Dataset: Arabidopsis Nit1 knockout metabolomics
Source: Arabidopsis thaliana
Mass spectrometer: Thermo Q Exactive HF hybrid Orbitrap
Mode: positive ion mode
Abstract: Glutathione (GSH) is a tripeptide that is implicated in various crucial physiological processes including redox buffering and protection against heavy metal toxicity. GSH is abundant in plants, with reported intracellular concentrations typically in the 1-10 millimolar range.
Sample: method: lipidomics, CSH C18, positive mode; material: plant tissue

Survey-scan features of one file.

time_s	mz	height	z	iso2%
250	698.4757	1.4e6	1	-
250	188.6367	1.3e6	-	-
250	670.4697	1.1e6	1	-
250	571.4731	9.9e5	1	-
250	188.8820	9.0e5	-	-
250	554.4942	8.4e5	-	-
250	190.6287	7.4e5	-	-
250	447.3473	7.2e5	1	-
250	748.5393	6.6e5	-	-
250	188.8874	5.7e5	-	-
250	789.5412	5.6e5	-	-
250	710.4752	5.2e5	-	-
251	197.1731	3.3e6	-	-
251	810.5387	1.9e6	1	-
251	236.0742	8.7e5	-	-
251	159.0304	7.4e5	-	-
251	219.0477	7.1e5	-	-
251	545.4724	7.0e5	-	-
251	788.4788	6.7e5	-	-
251	160.0229	6.0e5	-	-
251	435.3604	5.2e5	-	-
252	214.0777	1.3e6	-	-
252	206.0895	7.1e5	-	-
252	772.5456	6.2e5	1	-
252	433.3315	6.1e5	-	-
252	340.3577	6.1e5	-	-
252	335.2582	5.4e6	1	-
252	309.2425	4.0e6	1	-
252	191.6389	3.5e6	2	-
252	793.5591	3.1e6	-	-
252	191.8840	2.7e6	-	-
252	836.6275	8.5e5	1	-
252	599.5049	8.5e5	-	-
252	788.5450	8.2e5	-	-
252	146.8640	6.8e5	-	-
252	808.5588	3.2e6	1	-
252	749.5194	2.9e6	1	-
252	337.2739	2.2e6	1	-
252	307.2269	1.6e6	-	-
252	191.8896	1.6e6	-	-
252	787.4763	1.6e6	-	-
252	766.1672	5.3e5	-	-
252	192.8723	5.1e5	-	-
253	547.4722	2.7e6	-	-
253	736.5138	1.7e6	-	-
253	798.5634	6.5e5	-	-
254	159.0304	9.8e5	-	-
254	457.3894	7.9e5	-	-
254	125.0000	7.0e5	-	-
255	184.0735	3.9e6	-	-
255	257.2112	3.5e6	-	-
255	439.3786	2.9e6	-	-
255	774.5912	1.4e6	-	-
255	786.5854	1.4e6	-	-
255	792.4207	9.8e5	-	-
255	686.4763	3.3e6	1	-
255	239.1533	1.9e6	-	-
255	239.1607	1.1e6	-	-
255	239.4113	5.4e5	-	-
256	597.4846	2.2e6	-	-
256	239.4044	1.0e6	-	-
256	739.5109	2.1e6	1	-
257	451.3577	3.7e6	1	-
257	337.2743	2.8e6	-	-
257	839.5600	1.7e6	-	-
257	925.5302	1.4e6	-	-
257	757.5252	2.9e6	-	-
257	793.1606	6.2e5	-	-
257	353.2690	1.0e6	-	-
257	489.3573	9.7e5	-	-
258	153.3678	2.7e6	-	-
258	153.3717	1.9e6	-	-
258	503.3738	1.3e6	-	-
258	497.3110	1.3e6	-	-
258	153.6189	1.3e6	-	-
258	153.6223	8.1e5	-	-
258	799.5259	3.3e6	1	-
258	333.2427	3.2e6	-	-
258	819.5717	3.0e6	-	-
258	630.5091	2.7e6	1	-
258	758.5282	1.4e6	-	-
258	261.2214	5.8e5	-	-
258	517.3902	5.5e5	-	-
259	862.6421	1.6e6	-	-
259	143.3693	1.7e6	-	-
259	143.3728	1.1e6	-	-
260	190.6286	1.9e6	-	-
260	417.3154	1.5e6	-	-
260	190.6341	1.1e6	-	-
260	190.8796	8.7e5	-	-
260	190.8847	5.7e5	-	-
260	425.8018	4.2e6	2	-
260	918.6147	2.4e6	1	-
260	767.4847	2.1e6	-	-
260	311.2587	7.4e5	-	-
260	143.6204	5.8e5	-	-
261	790.5624	3.0e6	1	-
261	217.0888	9.3e5	-	-
261	233.1124	5.0e5	-	-
261	556.4578	2.2e6	1	-
261	447.3473	1.2e6	-	-
261	143.8733	1.0e6	-	-
261	213.1365	7.1e5	-	-
261	416.3890	6.9e5	-	-
261	858.5197	6.6e5	-	-
261	143.8767	6.5e5	-	-
261	747.6076	5.5e5	-	-
261	800.5427	5.1e5	-	-
261	213.1423	5.1e5	-	-
261	569.4356	5.1e5	-	-
261	483.4204	5.0e5	-	-
261	862.5719	8.9e5	-	-
262	184.6236	2.6e6	2	-
262	184.6288	1.7e6	-	-
262	597.4880	1.5e6	1	-
262	184.8743	1.2e6	-	-
262	214.1018	1.0e6	-	-
262	184.8796	7.3e5	-	-
263	752.5226	1.9e6	1	-
263	641.5146	1.8e6	1	-
263	774.5653	1.4e6	1	-
263	857.5164	1.0e6	-	-
263	944.6318	2.5e6	1	18
263	759.5032	1.5e6	-	-
263	926.5373	1.0e6	1	-
263	549.4884	9.9e5	1	-
263	427.3785	6.4e5	-	-
263	209.0811	5.3e5	-	-
263	760.4875	3.3e6	1	-
263	438.5038	1.8e6	1	-
263	341.3055	1.7e6	1	-
263	702.5515	8.1e5	1	-
263	445.3683	8.1e5	1	-
263	702.5063	6.8e5	1	-
263	554.5145	5.8e5	-	-
263	790.5374	5.6e5	1	-
263	854.6284	5.4e5	1	-
263	359.3162	5.2e5	-	-
264	822.5653	2.9e6	1	19
264	930.6165	1.8e6	1	20
264	949.5872	1.6e6	1	31
264	411.7863	1.3e6	2	-
264	242.1209	5.3e5	-	-
264	785.5186	2.7e6	1	-
264	935.5719	2.6e6	1	19
264	771.5023	9.1e5	1	-
265	301.1411	1.3e6	-	-
266	911.5718	1.6e6	1	23
266	905.5801	1.4e6	1	14
266	782.4969	1.3e6	1	13
266	693.4478	7.9e5	1	-
266	671.4658	5.8e5	1	-
266	961.5868	5.6e5	1	-
266	159.0112	5.6e5	-	-
266	769.4904	5.4e5	1	-
266	808.5498	4.1e6	1	13
266	325.2209	7.3e5	-	-
266	200.0740	6.5e5	-	-
267	404.7785	5.4e6	2	-
267	700.4926	3.5e6	1	-
267	214.1020	1.2e6	-	-
267	770.5804	9.3e5	1	-
267	216.0950	8.4e5	-	-
267	187.0577	5.4e5	-	-
267	214.0803	1.4e6	-	-
267	214.0778	1.3e6	-	-
267	719.4630	1.0e6	-	-
267	563.4681	9.7e5	1	-
268	762.5541	2.3e6	1	-
268	561.4876	1.3e6	1	7
268	867.5282	5.7e5	1	-
269	531.4084	4.7e6	1	-
269	750.5302	1.2e6	1	-
269	599.5041	1.1e6	1	-
269	547.4729	5.7e5	-	-
269	160.0759	5.2e5	-	-
269	872.6023	4.3e6	1	15
269	324.2173	3.4e6	-	-
269	726.5076	2.7e6	1	11
269	770.5039	2.6e6	-	-
269	630.5101	2.2e6	1	4
269	236.1679	1.9e6	-	-
269	607.4343	1.5e6	1	-
269	906.6175	1.4e6	1	-
269	395.3314	1.4e6	1	-
269	366.2643	1.2e6	1	-
269	816.6508	1.1e6	1	20
269	300.1448	1.1e6	-	-
269	612.5354	1.0e6	-	-
269	436.3426	1.0e6	1	-
269	938.5913	9.7e5	1	-
269	156.1133	9.6e5	-	-
269	697.4816	9.0e5	1	-
269	585.4517	8.9e5	1	-
269	912.5748	6.9e5	-	-
269	350.2546	6.2e5	-	-
269	975.6037	6.1e5	1	-
269	411.3624	5.9e5	-	-
269	258.0979	5.7e5	-	-
269	569.4360	5.5e5	1	-
